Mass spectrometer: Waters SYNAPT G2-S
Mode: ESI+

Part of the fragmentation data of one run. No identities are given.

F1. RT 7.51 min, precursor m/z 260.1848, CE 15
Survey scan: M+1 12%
85.023 100.0
96.955 15.2
133.906 48.0
143.867 23.2
151.915 41.6
157.890 16.0
162.915 38.4
169.216 17.6
200.922 36.8
244.907 23.2

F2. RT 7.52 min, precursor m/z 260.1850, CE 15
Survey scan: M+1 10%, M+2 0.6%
68.069 27.3
85.021 15.6
101.857 100.0
125.135 18.2
131.051 20.1
136.080 16.9
195.798 17.5
216.075 15.6
223.862 17.5
244.836 45.5

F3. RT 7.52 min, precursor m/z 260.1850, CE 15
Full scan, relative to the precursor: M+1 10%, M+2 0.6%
71.079 53.3
85.022 100.0
132.898 54.3
144.099 51.4
151.921 82.9
153.833 74.3
201.102 85.7
212.964 54.3
248.960 77.1
260.184 85.7

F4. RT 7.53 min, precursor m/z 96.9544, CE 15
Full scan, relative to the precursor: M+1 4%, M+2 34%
56.051 35.9
70.865 100.0

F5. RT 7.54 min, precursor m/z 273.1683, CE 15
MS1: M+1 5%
129.844 11.9
141.131 15.4
149.902 11.9
156.141 14.9
156.953 27.6
198.029 13.8
204.904 18.2
225.840 19.2
254.086 20.3
273.166 100.0

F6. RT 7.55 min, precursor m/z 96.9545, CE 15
77.304 11.6
88.409 100.0

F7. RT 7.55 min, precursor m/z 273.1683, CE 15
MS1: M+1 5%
67.926 17.1
110.946 9.9
161.982 11.8
172.929 9.0
194.988 7.1
229.088 17.5
266.892 9.9
273.168 100.0

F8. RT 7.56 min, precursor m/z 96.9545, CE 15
71.868 100.0

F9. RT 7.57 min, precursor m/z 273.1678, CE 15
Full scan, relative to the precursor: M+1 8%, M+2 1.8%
67.992 14.7
72.917 11.1
91.979 13.0
172.121 20.1
203.244 20.4
205.011 15.8
225.973 53.2
246.029 15.0
248.096 10.7
273.168 100.0

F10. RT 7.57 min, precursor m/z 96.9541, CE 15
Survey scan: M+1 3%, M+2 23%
53.891 100.0
74.335 70.9

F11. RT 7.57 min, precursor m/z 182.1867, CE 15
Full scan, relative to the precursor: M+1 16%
100.948 46.8
141.064 25.8
155.112 66.2
182.190 100.0

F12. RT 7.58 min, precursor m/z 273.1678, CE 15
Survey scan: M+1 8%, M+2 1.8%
84.950 4.7
127.032 5.8
128.941 2.2
139.861 2.1
184.926 11.9
255.158 2.3
257.085 5.5
273.167 100.0

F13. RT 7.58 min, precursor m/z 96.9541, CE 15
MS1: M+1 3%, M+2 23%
75.072 100.0

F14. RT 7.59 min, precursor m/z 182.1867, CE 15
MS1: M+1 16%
97.058 27.3
97.962 22.1
129.059 39.7
141.952 45.6
156.018 100.0
182.190 36.8

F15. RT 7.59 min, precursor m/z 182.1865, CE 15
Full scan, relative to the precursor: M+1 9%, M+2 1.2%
141.094 40.2
159.084 18.4
163.180 24.1
182.186 100.0

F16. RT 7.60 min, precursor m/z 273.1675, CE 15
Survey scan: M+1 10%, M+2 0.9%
145.083 2.6
150.912 2.5
172.857 1.8
173.048 2.8
173.905 1.8
180.078 2.0
188.096 1.4
218.872 1.8
273.167 100.0

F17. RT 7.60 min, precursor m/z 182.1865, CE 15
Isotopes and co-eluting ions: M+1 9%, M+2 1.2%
81.115 31.1
97.964 80.0
100.105 37.8
112.067 50.4
121.071 60.0
121.162 44.4
182.184 100.0

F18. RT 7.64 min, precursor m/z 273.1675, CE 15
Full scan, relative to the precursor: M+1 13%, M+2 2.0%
95.972 1.3
111.052 3.1
117.063 1.6
149.151 1.6
170.871 1.2
191.912 1.6
212.159 2.4
215.106 1.9
228.256 1.2
273.168 100.0

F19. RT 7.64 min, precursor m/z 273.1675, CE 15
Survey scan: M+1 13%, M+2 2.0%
117.870 0.8
120.972 1.0
157.894 1.0
169.094 1.4
170.122 0.7
195.143 0.8
232.886 0.8
248.312 1.3
259.131 0.8
273.168 100.0

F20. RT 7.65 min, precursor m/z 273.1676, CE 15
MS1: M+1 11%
120.951 1.2
132.899 1.0
143.818 1.4
151.004 1.6
175.138 6.8
205.165 1.2
210.015 1.3
231.909 1.0
236.934 1.3
273.167 100.0

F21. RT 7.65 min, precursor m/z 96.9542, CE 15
63.971 38.0
68.691 100.0

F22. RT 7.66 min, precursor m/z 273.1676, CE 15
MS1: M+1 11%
158.089 1.0
167.028 0.7
172.873 0.7
203.032 0.9
210.087 0.8
215.266 0.9
224.016 0.7
266.235 0.8
266.702 1.8
273.167 100.0

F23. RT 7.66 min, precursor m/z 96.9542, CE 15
89.010 74.3
90.797 100.0

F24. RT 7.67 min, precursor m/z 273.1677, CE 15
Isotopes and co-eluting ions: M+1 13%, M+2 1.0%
53.976 1.5
81.061 1.2
120.944 1.6
127.055 1.4
136.983 1.3
185.105 1.2
193.908 1.5
228.080 1.3
263.308 1.4
273.168 100.0

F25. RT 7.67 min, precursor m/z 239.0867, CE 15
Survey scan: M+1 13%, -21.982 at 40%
55.081 63.3
115.048 29.1
129.062 20.3
143.862 65.8
236.920 34.2
239.088 100.0

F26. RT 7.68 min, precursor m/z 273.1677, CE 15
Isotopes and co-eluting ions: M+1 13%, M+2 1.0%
131.045 1.9
144.915 0.7
162.073 0.6
165.966 1.7
173.900 1.1
199.025 0.8
210.944 0.7
215.013 1.1
273.167 100.0

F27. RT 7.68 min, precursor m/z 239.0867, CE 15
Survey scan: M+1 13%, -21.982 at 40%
97.947 100.0
106.025 36.4
179.062 70.5
208.045 77.3
239.088 38.6

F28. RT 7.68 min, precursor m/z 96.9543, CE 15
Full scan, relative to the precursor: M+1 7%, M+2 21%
52.852 100.0

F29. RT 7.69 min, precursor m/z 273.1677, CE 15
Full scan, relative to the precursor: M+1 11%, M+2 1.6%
68.888 1.8
136.835 1.2
154.059 1.2
182.218 1.5
192.999 1.8
209.250 1.5
227.064 2.0
237.274 2.6
246.215 2.2
273.167 100.0

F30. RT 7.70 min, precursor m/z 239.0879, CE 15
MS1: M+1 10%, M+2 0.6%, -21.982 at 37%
100.997 100.0
128.892 66.7
149.104 66.7
197.074 66.7
197.962 62.5
239.087 62.5

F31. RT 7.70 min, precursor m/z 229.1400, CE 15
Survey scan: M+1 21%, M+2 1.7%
63.971 51.5
83.054 97.1
105.934 82.3
132.899 88.3
198.824 100.0
215.084 61.8

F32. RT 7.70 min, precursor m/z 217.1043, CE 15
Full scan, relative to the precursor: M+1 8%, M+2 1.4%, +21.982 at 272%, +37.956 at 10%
83.043 38.0
102.056 33.5
112.044 40.2
117.024 59.2
129.066 39.1
130.026 36.8
149.097 42.4
155.063 100.0
155.071 41.8
201.041 83.7

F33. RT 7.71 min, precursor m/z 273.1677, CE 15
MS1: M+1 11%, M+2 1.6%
85.023 1.9
114.943 1.4
129.897 1.9
138.978 1.2
139.002 1.1
152.906 2.0
190.941 1.3
191.939 2.7
264.856 1.4
273.168 100.0

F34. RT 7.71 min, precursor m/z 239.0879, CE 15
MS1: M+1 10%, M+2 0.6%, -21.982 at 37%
107.082 100.0
151.914 51.2
156.888 86.0
239.086 86.8

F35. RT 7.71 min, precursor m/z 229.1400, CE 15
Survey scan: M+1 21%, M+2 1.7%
84.953 56.0
130.915 36.0
131.919 36.0
134.907 32.0
160.921 60.0
201.039 56.0
222.947 35.8
229.141 100.0

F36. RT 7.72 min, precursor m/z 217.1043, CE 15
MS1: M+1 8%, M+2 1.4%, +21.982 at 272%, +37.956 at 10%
55.048 34.3
111.036 30.9
111.075 27.0
113.053 39.2
120.948 41.7
127.067 53.1
155.064 100.0
156.065 27.8
173.081 47.4
201.044 49.0

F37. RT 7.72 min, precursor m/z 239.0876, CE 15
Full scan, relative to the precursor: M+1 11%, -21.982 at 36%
59.942 22.7
60.902 15.1
66.889 100.0
98.084 23.3
107.128 18.6
209.083 24.4
216.858 18.0
219.251 27.9
235.159 14.5
239.090 72.0

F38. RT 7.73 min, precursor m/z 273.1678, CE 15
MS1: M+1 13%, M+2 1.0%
72.930 3.6
84.952 1.7
132.898 2.3
147.062 2.5
157.899 2.2
173.044 1.5
199.034 2.3
232.885 3.0
235.043 2.6
273.168 100.0

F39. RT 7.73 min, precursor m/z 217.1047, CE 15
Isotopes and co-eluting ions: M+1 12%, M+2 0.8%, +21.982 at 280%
71.018 13.2
83.043 21.5
93.028 10.4
101.054 12.3
111.037 16.0
113.053 27.9
132.900 10.7
155.066 100.0
173.076 11.4
173.174 27.0

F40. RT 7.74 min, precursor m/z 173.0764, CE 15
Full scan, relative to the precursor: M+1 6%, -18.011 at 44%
55.046 75.4
155.065 53.9
155.124 100.0
156.071 57.7

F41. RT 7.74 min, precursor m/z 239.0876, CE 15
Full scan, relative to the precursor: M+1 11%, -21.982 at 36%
115.051 36.5
127.895 45.9
135.866 20.3
148.081 27.0
156.888 39.2
169.049 27.0
239.086 100.0

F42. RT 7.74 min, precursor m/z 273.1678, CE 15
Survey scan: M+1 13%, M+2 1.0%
99.923 3.7
112.983 2.7
115.002 2.1
123.991 1.9
142.925 2.0
180.918 2.5
215.022 2.0
253.063 3.3
269.990 2.2
273.168 100.0

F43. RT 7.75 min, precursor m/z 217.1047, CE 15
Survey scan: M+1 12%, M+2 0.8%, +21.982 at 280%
73.022 33.7
83.043 100.0
111.038 42.5
114.946 49.9
116.926 80.0
118.993 48.8
127.072 37.4
155.064 83.7
174.127 51.3
203.084 73.7

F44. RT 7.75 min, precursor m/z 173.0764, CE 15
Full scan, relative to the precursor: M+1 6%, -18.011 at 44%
85.940 95.1
101.054 43.9
115.050 63.4
131.068 100.0
137.966 95.1
145.810 58.5
156.068 36.6

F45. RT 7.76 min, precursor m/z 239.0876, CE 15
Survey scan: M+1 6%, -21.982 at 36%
69.921 65.1
96.907 44.0
98.012 100.0
105.045 43.8
127.983 91.5
135.878 61.6
139.001 68.6
147.905 54.5
154.933 52.8
239.088 56.3

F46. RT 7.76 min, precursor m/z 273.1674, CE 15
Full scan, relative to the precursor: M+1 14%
67.057 4.3
132.899 3.9
140.889 4.3
146.931 3.2
172.858 3.3
175.908 3.2
222.955 3.7
224.944 2.7
257.860 3.3
273.169 100.0

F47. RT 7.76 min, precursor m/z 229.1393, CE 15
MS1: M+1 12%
108.072 19.9
132.900 17.5
144.087 14.3
146.898 16.7
196.995 18.3
229.138 100.0

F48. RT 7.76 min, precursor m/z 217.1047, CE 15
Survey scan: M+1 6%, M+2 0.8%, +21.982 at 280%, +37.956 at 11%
83.041 20.6
84.048 40.6
99.040 27.7
112.041 19.8
129.076 58.4
130.920 26.7
155.067 100.0
156.067 41.6
171.030 29.7
173.076 66.4

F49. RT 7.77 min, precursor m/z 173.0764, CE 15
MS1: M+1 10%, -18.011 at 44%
72.645 100.0
113.562 79.2
115.619 54.2
118.036 31.2
130.156 72.9
144.071 39.6

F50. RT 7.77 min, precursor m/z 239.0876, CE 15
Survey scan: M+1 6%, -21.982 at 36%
93.969 48.2
133.905 82.9
136.897 39.0
167.018 87.8
179.030 97.6
224.800 46.3
239.088 100.0

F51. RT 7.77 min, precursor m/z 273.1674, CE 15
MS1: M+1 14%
112.986 9.5
195.032 3.3
201.028 6.9
217.034 7.8
239.070 5.9
273.163 57.4
273.169 100.0

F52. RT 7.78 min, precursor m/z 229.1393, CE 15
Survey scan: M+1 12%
83.056 10.7
112.947 8.3
115.049 14.2
132.899 27.2
173.090 16.0
189.065 9.5
191.939 33.2
213.034 8.9
229.139 100.0

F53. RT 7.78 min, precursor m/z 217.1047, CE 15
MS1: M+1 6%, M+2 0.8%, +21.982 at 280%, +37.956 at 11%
55.048 69.4
73.021 75.3
83.037 37.5
85.057 25.9
111.039 100.0
128.072 40.0
130.920 24.4
151.984 44.7
155.066 100.0
173.076 67.0

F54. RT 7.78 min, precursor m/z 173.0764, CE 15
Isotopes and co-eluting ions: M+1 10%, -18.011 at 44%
89.933 88.5
102.837 100.0
119.080 53.9
135.936 92.3

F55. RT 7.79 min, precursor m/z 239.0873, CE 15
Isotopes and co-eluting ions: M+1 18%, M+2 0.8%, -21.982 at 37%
51.973 48.9
108.850 44.3
114.880 27.9
172.791 31.6
183.055 62.0
183.074 65.8
188.185 60.7
192.842 27.9
197.046 100.0
228.810 35.4

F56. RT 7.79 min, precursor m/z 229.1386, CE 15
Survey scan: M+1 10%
114.120 12.9
114.942 23.9
132.897 31.9
139.943 11.6
144.986 23.9
148.903 37.7
168.919 15.2
190.943 21.0
210.844 15.9
229.139 100.0

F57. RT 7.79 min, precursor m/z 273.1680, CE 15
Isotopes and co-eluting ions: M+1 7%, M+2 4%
115.003 8.3
151.070 8.0
172.879 7.6
173.865 9.4
235.051 9.0
238.895 9.4
241.124 17.7
247.984 71.9
273.164 51.4
273.170 100.0

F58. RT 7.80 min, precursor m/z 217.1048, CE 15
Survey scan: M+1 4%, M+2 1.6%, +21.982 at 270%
55.046 31.1
70.973 34.9
131.110 34.0
132.900 50.0
132.913 24.5
141.003 22.6
143.966 31.1
146.101 26.3
155.066 100.0
174.077 24.5

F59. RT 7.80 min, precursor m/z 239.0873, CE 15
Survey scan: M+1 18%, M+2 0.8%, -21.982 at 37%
133.907 39.1
167.083 100.0
192.976 60.9
203.032 29.7
209.106 75.0
217.031 35.9

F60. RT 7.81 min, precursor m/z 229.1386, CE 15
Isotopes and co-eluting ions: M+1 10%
124.914 9.4
130.916 7.6
132.900 13.8
164.008 8.9
189.111 7.1
218.131 8.5
229.140 100.0

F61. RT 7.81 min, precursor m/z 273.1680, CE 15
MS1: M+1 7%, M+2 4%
136.139 3.1
157.892 3.3
173.014 9.1
207.780 10.6
217.156 3.3
219.089 3.6
257.068 3.8
273.168 100.0

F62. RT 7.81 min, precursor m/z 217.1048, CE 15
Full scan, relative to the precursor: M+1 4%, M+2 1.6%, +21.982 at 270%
83.041 52.9
98.088 60.8
99.956 90.2
101.050 31.4
117.108 72.6
137.054 62.7
138.960 64.7
155.066 100.0
176.927 56.9
200.115 39.1

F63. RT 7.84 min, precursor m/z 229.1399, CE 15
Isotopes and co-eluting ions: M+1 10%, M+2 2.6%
55.033 16.8
67.985 15.5
96.987 25.9
132.898 20.1
158.928 41.4
161.063 20.1
183.887 20.1
193.835 20.7
204.770 21.4
229.138 100.0

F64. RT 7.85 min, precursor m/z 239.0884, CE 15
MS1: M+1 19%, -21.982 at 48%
164.066 62.5
170.095 62.5
179.134 100.0
194.096 66.7
212.819 70.8

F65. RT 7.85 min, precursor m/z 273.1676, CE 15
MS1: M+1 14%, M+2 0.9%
84.953 15.2
97.933 15.2
128.057 16.5
132.899 17.0
141.876 11.6
146.915 15.2
156.024 14.3
217.031 10.3
265.077 43.3
273.170 100.0

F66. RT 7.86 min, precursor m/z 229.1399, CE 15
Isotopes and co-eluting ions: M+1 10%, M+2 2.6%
100.909 23.9
104.951 37.6
112.986 22.2
127.151 15.4
146.064 19.7
174.124 18.8
195.100 21.4
201.043 20.5
213.082 23.9
229.138 100.0

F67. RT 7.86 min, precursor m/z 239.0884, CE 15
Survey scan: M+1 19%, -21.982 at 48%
96.058 36.8
152.060 68.4
154.065 39.5
154.895 76.3
162.901 65.8
174.142 100.0
208.906 50.0

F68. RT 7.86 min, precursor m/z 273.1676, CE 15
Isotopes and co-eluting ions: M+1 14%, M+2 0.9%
56.958 7.2
72.930 11.7
145.098 7.5
156.077 6.9
159.065 7.2
198.929 6.0
227.927 6.0
235.165 12.3
237.843 11.1
273.167 100.0

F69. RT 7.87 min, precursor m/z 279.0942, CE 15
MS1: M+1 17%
128.055 8.0
129.058 3.7
173.043 8.3
183.035 4.7
201.044 100.0
202.051 15.4
203.051 4.6
217.027 4.0
262.097 4.6
279.096 50.6

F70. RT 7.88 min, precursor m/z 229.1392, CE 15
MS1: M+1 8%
70.929 30.8
105.025 25.6
132.899 53.0
144.910 21.4
152.951 20.5
158.096 36.7
192.135 29.9
205.074 100.0
218.111 23.9
223.878 25.6

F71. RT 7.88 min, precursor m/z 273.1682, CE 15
82.056 6.7
112.889 4.8
114.948 5.6
138.863 7.3
142.061 4.8
192.090 13.5
227.960 7.9
234.864 9.4
235.045 9.6
273.169 100.0

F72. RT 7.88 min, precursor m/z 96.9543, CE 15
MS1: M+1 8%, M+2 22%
67.909 17.7
77.658 100.0

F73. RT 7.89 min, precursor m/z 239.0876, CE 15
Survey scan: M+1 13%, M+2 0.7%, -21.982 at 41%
85.006 67.6
153.016 51.4
161.007 59.5
196.054 100.0

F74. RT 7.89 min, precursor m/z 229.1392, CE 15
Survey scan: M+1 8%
92.042 19.1
111.860 18.1
145.969 20.2
170.983 20.2
178.044 24.5
187.113 34.0
214.120 17.0
215.084 35.1
219.050 20.2
229.138 100.0

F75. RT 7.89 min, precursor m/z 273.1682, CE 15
127.050 13.2
139.065 19.1
140.943 9.9
141.918 17.1
173.929 13.2
186.102 20.4
190.944 13.2
190.979 13.8
215.931 23.0
273.169 100.0

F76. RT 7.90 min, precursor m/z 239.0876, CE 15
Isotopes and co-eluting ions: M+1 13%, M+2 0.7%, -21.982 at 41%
129.062 51.4
138.881 54.1
147.042 40.6
147.073 100.0
153.056 56.7
180.867 86.5
187.119 86.5
197.949 51.4

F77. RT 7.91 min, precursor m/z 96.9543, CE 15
51.107 65.6
53.360 68.7
59.148 93.7
72.804 93.7
75.751 54.8
79.451 56.2
80.509 96.9
80.608 100.0
91.586 59.4
94.580 81.2

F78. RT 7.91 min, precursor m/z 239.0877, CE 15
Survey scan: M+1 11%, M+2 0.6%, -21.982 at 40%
135.076 51.7
142.867 82.2
217.050 75.9
239.088 100.0

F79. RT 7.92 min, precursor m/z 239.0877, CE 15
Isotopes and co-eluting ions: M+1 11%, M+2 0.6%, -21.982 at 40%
54.024 43.9
109.939 61.0
137.038 43.9
142.903 100.0
239.086 92.7

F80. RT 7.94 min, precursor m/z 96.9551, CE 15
81.183 100.0
84.835 100.0

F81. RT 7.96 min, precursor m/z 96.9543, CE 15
56.339 62.2
94.161 100.0

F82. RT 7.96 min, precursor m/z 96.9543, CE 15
80.968 100.0

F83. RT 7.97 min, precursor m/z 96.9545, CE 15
81.536 100.0

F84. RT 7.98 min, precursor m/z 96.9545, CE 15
63.325 100.0
69.011 100.0

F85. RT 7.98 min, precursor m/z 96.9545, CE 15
57.060 34.4
70.005 53.1
79.028 35.9
90.962 100.0

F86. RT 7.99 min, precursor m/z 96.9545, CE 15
97.069 100.0

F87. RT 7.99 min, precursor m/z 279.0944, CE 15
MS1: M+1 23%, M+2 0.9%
146.019 6.7
153.065 4.1
169.014 6.3
180.913 6.6
201.044 100.0
202.048 14.2
217.034 3.8
250.117 4.5
264.180 6.5
279.096 52.9

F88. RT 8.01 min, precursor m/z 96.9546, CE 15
59.964 100.0
86.458 68.2

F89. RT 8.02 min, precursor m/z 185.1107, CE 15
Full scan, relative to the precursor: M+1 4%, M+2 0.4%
75.015 62.2
92.910 48.9
104.112 100.0
111.848 50.4
122.865 53.3
139.982 51.1
153.999 71.1
166.101 62.2
173.899 75.5
181.974 57.8

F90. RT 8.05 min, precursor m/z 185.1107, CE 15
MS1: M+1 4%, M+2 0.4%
96.952 48.9
129.066 42.2
143.102 77.8
156.069 100.0

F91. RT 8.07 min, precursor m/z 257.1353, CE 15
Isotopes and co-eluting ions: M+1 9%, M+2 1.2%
93.881 31.8
94.058 14.1
114.030 22.9
150.957 21.9
173.059 13.0
173.902 27.1
176.924 13.5
193.832 20.8
213.839 13.5
257.135 100.0

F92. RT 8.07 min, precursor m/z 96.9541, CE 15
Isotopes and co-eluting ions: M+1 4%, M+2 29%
54.110 100.0

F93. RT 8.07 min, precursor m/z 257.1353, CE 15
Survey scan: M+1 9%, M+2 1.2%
106.943 3.7
131.919 4.5
132.933 4.0
173.902 3.4
182.912 5.7
183.952 4.5
205.068 20.3
219.052 2.9
252.081 3.9
257.134 100.0

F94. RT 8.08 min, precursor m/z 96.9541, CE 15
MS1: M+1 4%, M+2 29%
54.492 100.0

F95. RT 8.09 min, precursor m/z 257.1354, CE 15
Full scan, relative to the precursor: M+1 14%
51.049 9.2
81.091 10.5
107.891 9.6
130.920 14.0
131.889 12.6
174.129 24.2
197.916 10.9
220.208 12.6
243.176 8.9
257.136 100.0

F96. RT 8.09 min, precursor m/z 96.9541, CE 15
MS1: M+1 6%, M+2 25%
62.137 17.4
67.625 100.0
75.254 6.0
86.748 15.7

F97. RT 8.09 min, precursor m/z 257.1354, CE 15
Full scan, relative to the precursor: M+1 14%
130.919 15.9
134.964 7.6
147.051 6.7
157.089 7.0
202.048 4.8
218.784 5.7
243.067 7.0
257.135 100.0

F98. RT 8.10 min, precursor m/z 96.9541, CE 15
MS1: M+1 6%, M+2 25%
53.164 100.0

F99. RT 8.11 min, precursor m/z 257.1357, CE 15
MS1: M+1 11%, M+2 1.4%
102.005 7.2
108.906 12.6
132.936 8.6
140.029 21.5
166.923 10.0
215.185 7.7
228.097 11.2
234.046 8.3
235.112 10.0
257.135 100.0

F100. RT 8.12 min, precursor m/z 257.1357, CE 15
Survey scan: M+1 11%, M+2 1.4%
127.050 15.2
172.896 7.4
216.102 39.2
223.201 9.8
244.157 6.9
257.135 100.0

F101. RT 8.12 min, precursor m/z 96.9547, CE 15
87.123 100.0

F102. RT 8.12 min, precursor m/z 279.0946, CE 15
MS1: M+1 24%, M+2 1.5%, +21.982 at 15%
128.058 10.1
167.909 6.9
171.032 12.0
172.863 5.9
183.033 5.1
195.903 5.4
201.043 100.0
202.051 9.0
204.053 4.8
279.097 78.4

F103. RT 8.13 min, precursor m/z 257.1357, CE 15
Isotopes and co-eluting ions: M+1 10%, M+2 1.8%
62.890 17.3
84.953 43.1
92.877 22.8
118.970 19.3
134.970 22.3
151.961 31.0
218.922 17.3
223.017 21.3
244.104 19.8
257.136 100.0

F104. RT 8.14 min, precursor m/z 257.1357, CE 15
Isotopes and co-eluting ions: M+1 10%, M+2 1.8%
109.972 7.7
130.916 6.8
139.879 12.7
148.927 7.7
171.028 15.7
175.982 6.4
183.013 8.1
185.103 7.7
257.137 100.0

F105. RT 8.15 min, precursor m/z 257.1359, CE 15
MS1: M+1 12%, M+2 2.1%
74.088 54.7
109.974 72.0
128.951 62.6
147.809 52.0
157.948 52.0
198.122 40.0
200.922 40.0
213.099 56.0
225.208 100.0
257.135 61.1

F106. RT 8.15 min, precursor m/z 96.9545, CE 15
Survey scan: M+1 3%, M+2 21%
51.472 100.0

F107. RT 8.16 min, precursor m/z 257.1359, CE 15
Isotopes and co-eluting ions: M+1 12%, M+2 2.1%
74.065 11.9
129.066 13.8
136.923 10.5
151.861 11.9
191.084 24.5
230.118 14.0
249.744 16.1
257.137 100.0

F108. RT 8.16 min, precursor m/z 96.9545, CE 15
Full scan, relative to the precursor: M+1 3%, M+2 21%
94.356 100.0

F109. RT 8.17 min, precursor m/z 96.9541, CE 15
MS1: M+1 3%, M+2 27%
53.328 41.3
53.567 80.4
55.058 60.9
55.410 63.1
56.059 42.3
65.834 64.8
69.724 42.7
72.121 54.3
73.392 100.0
74.762 56.5

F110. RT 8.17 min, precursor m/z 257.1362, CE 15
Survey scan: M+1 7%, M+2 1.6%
100.068 20.0
113.904 41.2
132.972 18.8
174.898 30.6
175.923 29.4
197.007 28.2
197.114 21.2
218.938 61.2
252.855 30.6
257.138 100.0

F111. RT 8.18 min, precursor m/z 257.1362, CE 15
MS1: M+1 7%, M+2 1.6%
84.954 83.7
96.051 53.4
116.993 31.9
130.922 36.6
132.968 79.3
172.881 50.3
181.916 38.1
189.862 88.5
240.975 59.5
257.135 100.0

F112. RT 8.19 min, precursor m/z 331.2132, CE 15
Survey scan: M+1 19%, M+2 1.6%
70.006 4.1
85.923 4.1
124.056 4.1
128.933 5.4
137.857 4.4
150.895 4.8
203.050 4.4
215.139 4.9
301.110 4.5
331.213 100.0

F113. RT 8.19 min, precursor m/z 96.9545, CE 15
63.239 100.0

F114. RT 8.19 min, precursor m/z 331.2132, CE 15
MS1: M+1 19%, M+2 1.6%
77.032 1.8
132.898 2.6
168.863 2.4
214.912 1.7
240.927 2.1
250.854 2.4
287.014 2.2
290.107 4.0
322.240 1.8
331.214 100.0

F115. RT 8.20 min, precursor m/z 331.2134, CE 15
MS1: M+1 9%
68.077 5.5
98.001 3.5
109.077 3.3
178.129 4.5
231.738 6.5
240.112 3.6
252.307 3.5
291.825 3.0
313.837 12.5
331.214 100.0

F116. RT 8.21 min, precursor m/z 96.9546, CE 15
55.032 100.0

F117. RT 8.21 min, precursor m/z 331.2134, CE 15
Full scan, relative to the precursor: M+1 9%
171.111 1.3
187.863 1.3
230.027 2.4
230.831 3.1
236.737 1.9
252.911 1.3
331.212 100.0

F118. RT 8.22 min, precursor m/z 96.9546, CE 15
87.866 100.0
